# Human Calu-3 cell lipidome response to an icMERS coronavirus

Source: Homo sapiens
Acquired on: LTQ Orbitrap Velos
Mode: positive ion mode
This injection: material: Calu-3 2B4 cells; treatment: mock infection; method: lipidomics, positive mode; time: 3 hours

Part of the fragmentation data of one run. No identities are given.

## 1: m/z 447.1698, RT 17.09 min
<mz_values>141.0056 159.0761 215.1183 223.0470 241.1305 259.0813 271.1663 279.1606 289.1093 327.2367 335.1454 391.1192 392.0692 429.2834 431.0275</mz_values>
<intensity_values>86 40 92 101 65 135 162 202 88 52 826 999 63 85 139</intensity_values>

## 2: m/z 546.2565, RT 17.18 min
<mz_values>167.9798 184.0734 485.2039 546.2559</mz_values>
<intensity_values>82 999 342 223</intensity_values>

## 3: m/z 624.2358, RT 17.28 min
<mz_values>147.0658 149.0449 167.0559 207.0324 221.0844 225.0431 239.0952 281.0510 295.1031 299.0619 355.0706 369.1215</mz_values>
<intensity_values>114 331 45 224 999 595 316 279 268 207 71 92</intensity_values>

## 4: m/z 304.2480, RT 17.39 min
<mz_values>95.0163 129.1589 165.1284 177.0917 179.0255 184.0858 187.2137 191.0987 192.0593 204.0110 219.0582 222.2166 231.0357 243.8519 245.2780 246.8797 259.2311 263.2626 269.1945 277.0709 286.2518 287.2600</mz_values>
<intensity_values>72 81 136 119 63 85 92 115 83 85 349 137 67 302 154 70 90 248 242 90 945 999</intensity_values>

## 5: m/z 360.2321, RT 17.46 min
<mz_values>147.1530 149.0362 154.9922 230.0545 233.2426 247.8332 255.1646 256.1039 257.0774 267.2068 275.0092 278.1155 290.3310 297.2072 303.1803 304.2915 314.2893 315.2680 316.3951 342.2957 343.3796 344.2007</mz_values>
<intensity_values>104 240 103 127 167 221 131 198 139 135 299 118 151 176 236 193 247 165 277 999 780 142</intensity_values>

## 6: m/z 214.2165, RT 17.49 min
<mz_values>98.0632 100.0242 114.0797 115.1562 127.9415 137.0024 140.1121 140.8634 142.0838 154.1583 155.1856 157.9740 161.2091 169.0670 172.1806 179.1199 196.1786 197.1498 198.2353</mz_values>
<intensity_values>91 41 541 65 132 120 47 152 161 219 301 668 139 45 451 313 963 999 54</intensity_values>

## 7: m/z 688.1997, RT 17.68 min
<mz_values>265.2458 342.0354 343.0604 345.0180 355.2153 356.1846 357.1286 358.1453 359.1308 429.1703 430.1155 431.1479 432.1205 433.1959 447.2127 449.2690 568.4747 603.3092 628.5474 629.3881 670.7686 671.6066</mz_values>
<intensity_values>58 67 193 55 120 63 197 124 156 218 306 999 676 885 72 66 88 155 51 50 165 630</intensity_values>

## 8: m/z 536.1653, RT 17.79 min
<mz_values>147.0657 149.0448 167.0559 221.0844 223.0639 225.0431 281.0511 299.0618 326.9661 341.0173 344.9759 359.0282 415.0366</mz_values>
<intensity_values>189 579 60 159 76 57 999 664 189 159 252 95 182</intensity_values>

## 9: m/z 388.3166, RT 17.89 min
<mz_values>150.0423 219.9866 247.1257 262.0584 265.0237 269.2469 273.2047 280.2936 288.1352 291.2753 303.1594 325.2452 328.2018 330.2347 331.3140 333.3147 339.3650 343.2927 344.1190 346.3467 356.3134 371.3424</mz_values>
<intensity_values>107 58 64 67 71 363 61 117 87 65 108 217 223 54 90 64 97 999 56 137 58 984</intensity_values>

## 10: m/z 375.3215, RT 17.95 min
<mz_values>109.1010 128.9543 129.1424 137.0228 155.1063 167.9930 197.1509 198.0659 253.0971 263.0469 293.1847 302.1868 316.1943 319.1091</mz_values>
<intensity_values>174 102 64 67 100 101 64 64 74 567 165 138 534 999</intensity_values>

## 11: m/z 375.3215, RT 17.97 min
<mz_values>93.0301 107.0883 109.1039 111.1187 125.1230 134.9883 142.1072 153.0806 155.1939 172.1499 188.0679 216.2039 217.2382 293.2617 316.2235 319.2240 320.2634 329.3545 357.3862 358.3665 359.1296 375.3268</mz_values>
<intensity_values>170 310 138 185 293 480 198 125 128 632 999 227 95 134 323 611 155 85 489 185 105 479</intensity_values>

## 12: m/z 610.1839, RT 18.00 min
<mz_values>147.0657 149.0449 221.0844 239.0951 266.9991 281.0512 285.0097 299.0619 355.0701 400.9845 415.0368 418.9954</mz_values>
<intensity_values>41 135 314 98 107 198 208 133 999 149 102 41</intensity_values>

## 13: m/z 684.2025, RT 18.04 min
<mz_values>147.0657 149.0449 207.0325 221.0844 223.0637 225.0430 239.0950 266.9991 281.0513 285.0098 299.0617 341.0177 355.0701 359.0286 400.9845 429.0885 475.0035</mz_values>
<intensity_values>87 263 87 439 68 256 131 84 179 157 124 999 624 688 155 375 74</intensity_values>

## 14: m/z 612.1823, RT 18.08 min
<mz_values>149.0448 221.0843 222.0851 223.0809 239.0950 266.9988 268.9965 281.0511 282.0516 283.0485 285.0097 286.0098 287.0068 299.0616 301.0586 355.0699 356.0702 357.0674 401.9851 402.9820 417.0346 420.9933</mz_values>
<intensity_values>195 348 93 148 105 111 84 176 81 151 196 92 136 118 96 626 432 999 56 179 132 57</intensity_values>

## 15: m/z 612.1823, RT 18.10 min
<mz_values>281.0065 355.0540 356.0352 357.0346 373.0663 579.0855 595.0560</mz_values>
<intensity_values>41 554 386 999 64 83 65</intensity_values>

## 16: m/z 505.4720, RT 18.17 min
<mz_values>243.1866 261.3020 278.2532 363.3696 364.3469 443.4511 461.4617 473.5300 487.5054 488.4092</mz_values>
<intensity_values>43 143 539 176 999 44 48 48 286 372</intensity_values>

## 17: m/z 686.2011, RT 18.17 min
<mz_values>149.0449 221.0843 222.0853 223.0798 225.0432 239.0949 281.0507 285.0093 341.0175 342.0177 343.0152 355.0702 356.0701 357.0674 359.0287 360.0291 361.0258 402.9819 429.0883 430.0889 431.0865 477.0010</mz_values>
<intensity_values>353 659 159 246 327 210 190 170 875 468 965 745 418 878 634 345 688 174 471 379 999 162</intensity_values>

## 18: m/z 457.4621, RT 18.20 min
<mz_values>128.9532 228.2322 229.2358 230.2390 255.0268 289.9605 298.7355 299.0624 302.7000 303.0994 372.1439 373.1177 373.9848</mz_values>
<intensity_values>74 600 999 483 68 52 54 66 54 61 98 57 66</intensity_values>

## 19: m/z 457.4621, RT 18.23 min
<mz_values>228.2165 229.2118 230.2047</mz_values>
<intensity_values>544 999 515</intensity_values>

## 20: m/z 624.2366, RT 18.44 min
<mz_values>147.0658 149.0449 167.0555 207.0325 209.0114 221.0845 225.0431 239.0950 281.0513 295.1031 299.0616 355.0699 369.1216</mz_values>
<intensity_values>130 372 49 235 50 999 640 289 334 220 199 67 57</intensity_values>

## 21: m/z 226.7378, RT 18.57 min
<mz_values>156.0943 191.1236 192.0985 209.1452 210.1268</mz_values>
<intensity_values>41 481 73 999 181</intensity_values>

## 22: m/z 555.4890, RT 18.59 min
<mz_values>243.2094 261.1272 278.1796 328.2030 329.1476 497.4200 537.3600 538.4454</mz_values>
<intensity_values>70 204 999 64 64 46 125 60</intensity_values>

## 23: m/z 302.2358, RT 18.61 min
<mz_values>267.1461 284.1971 285.2740</mz_values>
<intensity_values>179 157 999</intensity_values>

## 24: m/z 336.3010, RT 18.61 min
<mz_values>91.8946 136.9644 228.0279 259.2573 294.2065 311.2132</mz_values>
<intensity_values>876 965 903 999 998 963</intensity_values>

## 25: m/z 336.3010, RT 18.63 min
<mz_values>130.1747 136.0234 179.1160 210.1613 220.2725 225.2394 234.1591 262.1189 263.1750 266.1980 276.2291 277.1930 279.2099 280.2291 282.2416 291.2531 293.1873 300.3545 308.3363 309.3279 318.2270 319.2847</mz_values>
<intensity_values>93 184 112 96 89 154 122 73 90 146 272 119 151 104 103 96 118 158 162 127 999 936</intensity_values>

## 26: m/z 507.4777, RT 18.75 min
<mz_values>184.0712 285.1322 287.0764 333.9240 342.1508 390.1817 393.2683 394.3089 419.4633 421.3212 422.4446 431.7731 433.2389 447.4541 449.4543 461.3573 462.4174 463.3208 471.3976 489.4703 490.3496 491.2383</mz_values>
<intensity_values>88 83 99 81 96 144 519 688 333 205 280 109 142 103 224 138 132 197 105 999 870 147</intensity_values>

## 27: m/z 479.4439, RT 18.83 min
<mz_values>250.1221 251.1708 252.2712 417.3937 419.3058 420.2909 421.3396 461.4171 462.3941 463.3956</mz_values>
<intensity_values>566 836 609 49 284 999 289 230 95 60</intensity_values>

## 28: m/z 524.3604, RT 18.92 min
<mz_values>184.0734 185.0770 186.0777 506.3511 524.3622</mz_values>
<intensity_values>999 376 246 47 46</intensity_values>

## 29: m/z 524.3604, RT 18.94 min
<mz_values>184.0097 184.9958 186.0299 504.4890 506.4246</mz_values>
<intensity_values>695 311 166 44 999</intensity_values>

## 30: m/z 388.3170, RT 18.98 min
<mz_values>123.0288 172.1507 185.0338 236.1586 237.0425 239.2666 242.0961 305.1206 306.2488 325.2436 328.3068 329.2610 331.1704 343.2905 347.3175 356.4406 358.1608 362.2959 366.8481 370.3589 371.2760 372.3121</mz_values>
<intensity_values>57 58 105 66 76 67 89 80 60 237 191 163 204 486 128 216 75 78 97 531 999 107</intensity_values>

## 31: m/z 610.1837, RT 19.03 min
<mz_values>147.0658 149.0450 221.0846 239.0952 266.9993 281.0514 285.0099 299.0620 355.0703 400.9849 415.0371 418.9952</mz_values>
<intensity_values>41 127 306 89 100 190 215 131 999 150 96 44</intensity_values>

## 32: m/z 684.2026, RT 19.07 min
<mz_values>147.0658 149.0450 207.0327 221.0846 223.0642 225.0433 239.0954 266.9993 281.0516 285.0100 299.0622 341.0181 355.0706 359.0290 400.9850 418.9960 429.0890 475.0037</mz_values>
<intensity_values>87 245 87 429 65 245 132 84 169 159 125 999 629 714 157 42 353 65</intensity_values>

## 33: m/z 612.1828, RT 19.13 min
<mz_values>221.0980 281.0467 355.0922 356.0905 357.1117 373.1088 579.1572 595.2946</mz_values>
<intensity_values>42 53 568 371 999 52 81 64</intensity_values>

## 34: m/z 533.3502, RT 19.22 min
<mz_values>167.0928 193.0676 291.1826 376.1640 404.8354 421.4553 432.2619 442.4442 450.2577 451.1176 461.3974 473.2918 474.3759 475.2464 487.1646 488.3406 489.1551 497.5218 501.3959 515.3906 516.3225 524.8902</mz_values>
<intensity_values>105 135 105 97 123 112 156 111 104 169 150 398 115 262 515 999 123 169 263 830 287 614</intensity_values>

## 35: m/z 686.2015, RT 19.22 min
<mz_values>147.0658 149.0449 221.0843 222.0849 223.0802 225.0433 227.0395 239.0952 255.2320 266.9995 281.0512 285.0097 287.0069 341.0176 342.0179 343.0157 355.0703 357.0684 359.0285 360.0290 361.0260 402.9835</mz_values>
<intensity_values>206 779 718 195 263 593 206 224 417 205 326 487 243 982 500 999 267 361 714 389 778 239</intensity_values>

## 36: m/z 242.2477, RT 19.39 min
<mz_values>81.1016 105.0856 109.0504 121.0495 123.0866 131.0224 133.1131 135.1203 145.0419 147.0379 149.1368 159.0980 161.2054 173.1861 175.0864 187.2052 200.1785 210.1885 215.1616 224.2281 225.1597 242.2456</mz_values>
<intensity_values>21 35 30 64 23 55 60 60 72 93 21 122 124 186 65 118 50 20 78 199 408 999</intensity_values>

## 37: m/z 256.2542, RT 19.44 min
<mz_values>219.1895 220.1968 221.1761 238.1922 239.1815</mz_values>
<intensity_values>66 71 497 129 999</intensity_values>

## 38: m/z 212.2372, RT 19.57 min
<mz_values>114.0740 177.1108 195.1818</mz_values>
<intensity_values>44 488 999</intensity_values>

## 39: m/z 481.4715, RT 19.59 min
<mz_values>228.1792 254.2132 339.3054 340.2912 463.3572</mz_values>
<intensity_values>332 713 155 999 150</intensity_values>

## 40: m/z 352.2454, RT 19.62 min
<mz_values>98.9752 102.9377 111.1168 130.0871 188.9895 210.0754 210.2397 236.0846 270.2410 292.1953 293.1972 294.7736 310.2047 311.2110 316.1891 334.3103 335.2939 340.2632</mz_values>
<intensity_values>96 47 62 66 61 45 47 42 121 999 105 50 408 71 61 75 643 50</intensity_values>

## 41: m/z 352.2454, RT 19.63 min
<mz_values>137.0974 251.1945 265.1692 270.1866 292.1425 293.2438 306.2061 308.2461 310.2622 316.2790 317.2857 334.3482 335.2869</mz_values>
<intensity_values>44 44 85 83 256 141 60 132 105 129 118 868 999</intensity_values>

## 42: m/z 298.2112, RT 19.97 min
<mz_values>95.0853 97.1010 109.1010 123.1164 133.1016 135.1167 137.1320 151.1499 221.2281 239.2369 245.2251 263.2380 280.2639 281.2458 298.2122</mz_values>
<intensity_values>15 14 14 9 6 6 8 5 10 10 12 9 20 7 999</intensity_values>

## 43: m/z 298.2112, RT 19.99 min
<mz_values>239.2597 253.2683 256.2397 263.2153 280.2694 281.2566 282.1041</mz_values>
<intensity_values>186 78 56 116 999 253 73</intensity_values>

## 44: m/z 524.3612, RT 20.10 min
<mz_values>184.0196 184.9859 186.0854 463.2618 464.3403 506.4243</mz_values>
<intensity_values>154 71 57 386 46 999</intensity_values>

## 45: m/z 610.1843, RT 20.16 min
<mz_values>147.0657 149.0450 221.0845 239.0951 266.9991 281.0514 285.0098 299.0619 355.0703 400.9847 415.0372 418.9951</mz_values>
<intensity_values>41 135 325 87 104 190 201 135 999 147 95 43</intensity_values>

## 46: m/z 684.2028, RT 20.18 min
<mz_values>147.0655 149.0449 207.0325 221.0844 223.0636 225.0430 239.0950 266.9987 281.0511 285.0097 295.1031 299.0618 341.0176 355.0701 359.0286 400.9846 418.9954 429.0883 475.0034 489.0557</mz_values>
<intensity_values>62 187 79 472 59 247 147 66 179 112 63 126 999 879 737 152 43 805 80 42</intensity_values>

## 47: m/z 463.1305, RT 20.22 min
<mz_values>120.9130 196.9793 249.1721 309.3146 317.1623 336.9570 344.2113 378.0158 379.0718 385.3676 401.3669 403.3751 405.3032 407.3523 419.3856 420.2317 427.4354 444.3780 445.4177 446.1909</mz_values>
<intensity_values>45 168 75 117 66 40 43 67 49 43 81 158 113 61 71 280 61 475 999 513</intensity_values>

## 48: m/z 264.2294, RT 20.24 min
<mz_values>109.1050 133.0715 135.0749 136.9793 149.0838 150.0109 163.1421 164.1003 166.1275 172.0783 175.1265 179.0837 180.1052 190.1393 193.1678 194.1760 203.9656 208.2525 222.1665 245.1196 246.1930 247.1404</mz_values>
<intensity_values>82 61 151 103 87 161 80 65 91 63 87 106 136 85 85 97 110 90 63 454 999 158</intensity_values>

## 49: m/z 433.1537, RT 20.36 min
<mz_values>215.1114 223.0460 245.0057 271.2284 279.1016 321.0425 335.2031 377.1317 416.4319</mz_values>
<intensity_values>96 57 75 95 271 292 793 999 85</intensity_values>

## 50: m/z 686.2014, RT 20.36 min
<mz_values>149.0449 221.0844 222.0844 223.0800 225.0430 239.0949 281.0509 341.0175 342.0177 343.0152 355.0701 356.0702 357.0673 359.0285 360.0290 361.0259 402.9821 429.0883 430.0903 431.0869 477.0019 524.2719</mz_values>
<intensity_values>341 680 177 205 314 188 209 853 489 898 733 366 787 629 366 686 170 469 376 999 136 196</intensity_values>

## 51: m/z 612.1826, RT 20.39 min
<mz_values>147.0658 149.0449 221.0845 222.0849 223.0810 239.0948 281.0513 282.0520 283.0482 285.0099 287.0072 299.0615 301.0593 355.0702 356.0706 357.0676 402.9826 415.0346 417.0344 420.9945 491.0531</mz_values>
<intensity_values>42 118 282 71 113 77 117 60 99 85 49 78 63 632 403 999 97 46 129 44 71</intensity_values>

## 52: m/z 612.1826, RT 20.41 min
<mz_values>355.0422 356.0394 357.0338 373.0507 579.0738 595.2477</mz_values>
<intensity_values>583 367 999 44 89 55</intensity_values>

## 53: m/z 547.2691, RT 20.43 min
<mz_values>164.9328 220.9128 221.9861 264.9830 283.1324 400.9553 403.3811 441.3844 459.3775 461.7074 463.1501 473.5137 487.2772 488.3947 489.2517 490.4861 491.1525 503.3892 509.1211 528.5847 529.4434 530.4540</mz_values>
<intensity_values>108 429 105 135 134 204 129 187 156 134 121 172 253 165 190 121 748 162 271 267 999 592</intensity_values>

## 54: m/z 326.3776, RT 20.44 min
<mz_values>298.3105 326.3782</mz_values>
<intensity_values>81 999</intensity_values>

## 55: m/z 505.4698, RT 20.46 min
<mz_values>94.9349 114.8573 119.0639 128.9539 154.8925 184.0731 252.9884 264.2307 275.0245 290.6849 320.8724 446.2038 446.2699 462.2549</mz_values>
<intensity_values>201 188 182 453 214 999 194 379 357 218 194 383 292 777</intensity_values>

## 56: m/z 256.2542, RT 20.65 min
<mz_values>219.2531 221.2628 238.2955 239.2678</mz_values>
<intensity_values>73 509 91 999</intensity_values>

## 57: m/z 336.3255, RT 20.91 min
<mz_values>95.0854 97.1011 109.1009 111.1168 121.1006 123.1168 128.1068 135.1166 147.1176 151.1470 156.1386 175.1473 184.1703 204.8105 205.1961 244.8325 301.2892 319.2990 336.3241</mz_values>
<intensity_values>104 55 104 39 50 90 45 61 63 40 42 53 46 33 37 34 390 796 999</intensity_values>

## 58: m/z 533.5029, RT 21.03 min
<mz_values>245.2464 254.1933 263.1866 280.1842 433.1581 489.2234 515.4794</mz_values>
<intensity_values>64 435 94 999 349 47 66</intensity_values>

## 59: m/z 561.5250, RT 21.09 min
<mz_values>245.2314 246.2133 263.2426 264.2257 265.2390 280.2601 281.2668 282.2778 543.4591</mz_values>
<intensity_values>41 66 96 150 69 549 999 489 47</intensity_values>

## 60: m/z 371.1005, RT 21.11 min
<mz_values>149.0448 195.0359 266.9991 268.9786 281.0511 285.0098 299.0625 355.0703</mz_values>
<intensity_values>52 150 577 48 100 999 73 819</intensity_values>

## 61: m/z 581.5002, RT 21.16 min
<mz_values>185.0423 293.1164 301.0418 302.1165 303.2148 380.2753 395.2248 407.4831 421.3259 461.4552 483.3894 508.1817 521.3511 523.3653 524.3637 525.2287 526.2607 538.1378 563.3511 564.4049 565.2382 570.2477</mz_values>
<intensity_values>187 140 245 541 354 146 183 202 201 258 296 196 452 153 212 287 193 214 999 842 201 169</intensity_values>

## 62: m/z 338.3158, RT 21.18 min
<mz_values>125.0996 168.1693 197.0614 212.0335 228.1668 235.2430 240.1355 241.0237 261.2539 263.0997 268.1936 277.1115 278.2904 280.2408 281.0545 282.2283 292.3004 296.2696 310.2837 320.3832 321.3741 336.3093</mz_values>
<intensity_values>122 80 84 158 182 97 209 124 92 85 167 151 118 106 127 523 116 322 98 637 999 148</intensity_values>

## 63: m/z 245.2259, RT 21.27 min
<mz_values>81.0666 95.1215 105.0371 107.0674 109.0861 119.0986 121.0195 123.0791 133.0340 135.0399 137.1286 147.0742 149.0833 151.1231 161.1095 163.1222 175.1080 177.1485 189.1322 203.1654 217.1745 245.2290</mz_values>
<intensity_values>61 77 76 73 120 147 335 150 382 261 118 672 445 89 877 583 999 105 702 335 380 704</intensity_values>
